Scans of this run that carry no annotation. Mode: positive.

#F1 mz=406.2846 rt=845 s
93.054 0.063
131.002 1.000
149.012 0.229
223.049 0.151
406.283 0.490

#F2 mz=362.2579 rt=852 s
103.024 0.167
112.028 0.939
121.034 0.183
131.002 1.000
149.013 0.153
223.050 0.307
237.142 0.234
307.194 0.987
325.206 0.622
343.216 0.208
362.258 0.944

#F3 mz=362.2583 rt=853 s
83.085 0.142
112.028 0.876
131.001 1.000
149.011 0.261
184.076 0.276
223.050 0.273
251.237 0.168
307.194 0.894
325.206 0.617
343.217 0.191
362.258 0.947

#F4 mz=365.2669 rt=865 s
173.084 0.124
186.091 0.146
187.097 0.042
365.266 1.000

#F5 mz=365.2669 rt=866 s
173.083 0.117
186.091 0.167
187.098 0.040
365.265 1.000

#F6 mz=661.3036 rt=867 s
455.137 0.237
456.138 0.047
605.241 0.132
661.301 1.000

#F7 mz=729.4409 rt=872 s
71.049 0.013
85.028 0.025
129.055 0.015
147.065 0.019
169.046 0.037
187.057 0.011
245.035 0.018
267.192 0.117
268.196 0.016
315.104 0.507
316.107 0.060
333.116 0.067
413.250 0.044
437.323 0.307
438.326 0.085
439.330 0.011
559.308 0.056
560.309 0.021
583.380 0.083
584.386 0.022
729.435 1.000

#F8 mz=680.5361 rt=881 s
115.086 0.024
231.143 0.084
350.258 0.460
350.759 0.197
351.260 0.051
353.266 1.000
354.269 0.154
515.395 0.209
515.897 0.138
516.397 0.044

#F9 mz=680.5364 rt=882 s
115.086 0.021
231.143 0.078
350.257 0.488
350.759 0.207
351.260 0.051
353.265 1.000
354.269 0.156
515.395 0.214
515.897 0.138
516.398 0.053

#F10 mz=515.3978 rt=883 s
71.086 0.025
81.070 0.026
83.086 0.027
85.101 0.049
95.086 0.036
109.101 0.028
112.028 0.351
121.034 0.025
131.002 0.164
149.012 0.031
194.124 0.025
223.049 0.237
231.143 0.432
232.146 0.024
239.238 0.025
240.150 0.048
295.195 0.206
296.198 0.040
313.205 0.151
313.273 0.046
331.216 0.082
350.258 1.000
350.759 0.375
351.260 0.094
387.242 0.198
388.247 0.035
405.253 0.041
515.396 0.361

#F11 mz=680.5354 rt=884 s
115.087 0.037
231.144 0.088
350.258 0.478
350.760 0.208
351.261 0.059
353.266 1.000
354.270 0.150
515.396 0.221
515.897 0.138
516.398 0.048

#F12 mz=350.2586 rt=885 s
81.071 0.056
82.981 0.057
85.102 0.053
95.085 0.091
98.976 0.059
112.028 0.299
112.991 0.115
121.033 0.071
131.002 0.732
149.012 0.124
223.050 0.140
231.144 0.111
239.237 0.086
295.194 0.525
296.197 0.103
313.206 0.385
313.272 0.137
314.208 0.076
331.216 0.165
350.257 1.000

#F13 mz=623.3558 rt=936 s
115.087 0.021
229.048 0.026
230.054 0.020
243.062 0.028
328.166 0.027
540.007 0.029
593.347 0.026
623.354 1.000

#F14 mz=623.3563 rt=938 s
243.064 0.048
623.354 1.000

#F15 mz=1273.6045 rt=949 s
581.242 0.146
582.246 0.044
637.305 1.000
638.308 0.338
639.312 0.066
1273.599 0.413

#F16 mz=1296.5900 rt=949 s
637.306 0.078
638.309 0.041
659.286 1.000
659.790 0.025
660.290 0.353
661.293 0.082
974.932 0.029
975.441 0.033
975.953 0.023
977.433 0.135
977.936 0.140
978.437 0.074
978.944 0.035
1292.576 0.033
1293.076 0.099
1293.584 0.107
1293.915 0.030
1294.094 0.077
1294.247 0.034
1294.586 0.073
1296.587 0.405

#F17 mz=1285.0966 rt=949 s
581.242 0.108
582.243 0.037
637.305 1.000
638.307 0.367
639.314 0.078
654.331 0.026
659.286 0.667
660.288 0.221
661.292 0.054
966.443 0.087
966.946 0.097
967.449 0.075
967.949 0.022
1273.601 0.422
1274.603 0.325
1275.606 0.115
1276.604 0.040
1285.093 0.253

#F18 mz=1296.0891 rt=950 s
637.305 0.075
638.309 0.035
659.286 1.000
659.789 0.041
660.290 0.347
661.293 0.074
974.949 0.020
975.454 0.026
977.433 0.147
977.936 0.146
978.438 0.097
978.939 0.034
1293.082 0.041
1293.589 0.060
1294.097 0.039
1296.084 0.302

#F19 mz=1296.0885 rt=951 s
637.306 0.049
638.308 0.027
659.288 1.000
659.790 0.032
660.291 0.364
661.293 0.075
977.436 0.119
977.938 0.130
978.439 0.083
978.940 0.031
1293.091 0.021
1293.598 0.030
1294.109 0.022
1296.087 0.271

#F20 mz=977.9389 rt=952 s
637.307 0.073
638.309 0.022
654.333 0.022
659.288 1.000
660.291 0.345
661.295 0.081
931.493 0.024
974.955 0.047
975.457 0.036
977.937 0.678

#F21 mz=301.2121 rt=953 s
172.076 0.030
258.251 0.064
301.211 1.000

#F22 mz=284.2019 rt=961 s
144.080 0.110
173.083 0.672
174.089 0.092
175.061 0.047
184.075 0.082
186.093 0.085
187.096 0.046
198.090 0.057
284.200 1.000

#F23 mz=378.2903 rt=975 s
85.102 0.111
95.087 0.131
112.028 0.433
131.001 0.624
149.012 0.200
223.048 0.171
267.267 0.136
323.225 0.523
341.236 0.442
341.305 0.136
359.247 0.229
378.289 1.000

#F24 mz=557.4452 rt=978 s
71.085 0.047
85.102 0.078
95.086 0.066
97.102 0.041
112.028 0.355
131.001 0.122
223.050 0.292
245.159 0.871
246.162 0.042
254.165 0.145
323.226 0.255
341.237 0.198
341.305 0.070
359.246 0.073
378.289 1.000
378.791 0.439
379.291 0.115
415.274 0.260
557.442 0.714

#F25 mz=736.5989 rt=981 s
245.159 0.026
378.290 0.207
378.792 0.109
379.292 0.024
381.298 1.000
382.302 0.189
557.441 0.126
557.944 0.079
558.444 0.030

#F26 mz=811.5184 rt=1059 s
293.207 0.112
315.106 0.467
316.107 0.047
333.117 0.050
519.401 0.186
520.403 0.073
585.323 0.068
665.459 0.074
811.516 1.000

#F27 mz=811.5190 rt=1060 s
293.209 0.117
315.104 0.419
316.107 0.059
333.114 0.049
519.400 0.273
520.400 0.052
585.324 0.064
665.459 0.058
811.514 1.000

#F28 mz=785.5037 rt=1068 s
267.192 0.123
315.104 0.514
316.110 0.059
333.114 0.066
413.249 0.051
493.386 0.249
494.390 0.089
559.305 0.063
785.496 1.000

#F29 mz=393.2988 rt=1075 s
149.023 0.107
393.297 1.000

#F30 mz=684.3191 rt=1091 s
70.065 0.037
115.087 0.147
116.071 0.035
643.292 1.000
644.293 0.343
645.298 0.055
681.575 0.064
682.583 0.071

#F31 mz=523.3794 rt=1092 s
167.144 0.075
217.085 0.056
229.086 0.071
241.087 0.145
243.066 0.046
245.080 0.111
300.198 0.110
327.196 0.111
355.228 0.199
356.231 0.058
383.223 0.348
384.227 0.085
467.351 0.080
523.379 1.000

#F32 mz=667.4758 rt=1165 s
119.086 1.000
120.088 0.066
133.065 0.037
135.080 0.031
169.047 0.042
187.058 0.046
295.225 0.102
441.283 0.074
521.418 0.079
653.438 0.338
654.442 0.092
667.472 0.569

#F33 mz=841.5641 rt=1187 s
295.227 0.092
315.106 0.370
333.116 0.044
549.451 0.154
841.563 1.000

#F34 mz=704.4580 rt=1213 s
563.505 0.056
704.457 1.000

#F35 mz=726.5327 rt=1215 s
91.054 0.052
119.086 1.000
120.090 0.101
681.473 0.086
726.530 0.291

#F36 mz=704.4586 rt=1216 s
563.504 0.029
704.457 1.000

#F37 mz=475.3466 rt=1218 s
136.954 0.161
150.970 0.266
151.970 0.057
152.950 0.090
166.964 0.163
168.945 0.070
193.017 1.000
194.019 0.164
195.013 0.073
207.032 0.052
209.012 0.190
211.027 0.129
227.023 0.056
249.080 0.395
250.081 0.073
265.075 0.161
267.089 0.162
283.086 0.115
305.141 0.105
475.345 0.814

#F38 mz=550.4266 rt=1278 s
300.196 1.000
301.198 0.158
550.424 0.253

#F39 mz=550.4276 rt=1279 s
300.196 1.000
301.200 0.189
550.425 0.188

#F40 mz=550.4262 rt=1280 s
300.196 1.000
301.200 0.191
550.424 0.207

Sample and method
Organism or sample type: Burkholderia
Mass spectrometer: impact
Medium: LB
Time: 24 h
Extract: ethyl acetate
Strain: Burkholderia multivorans CF-1
Title: Burkholderia trimethoprim LB
Tags: Burkholderia, Trimethoprim
MassIVE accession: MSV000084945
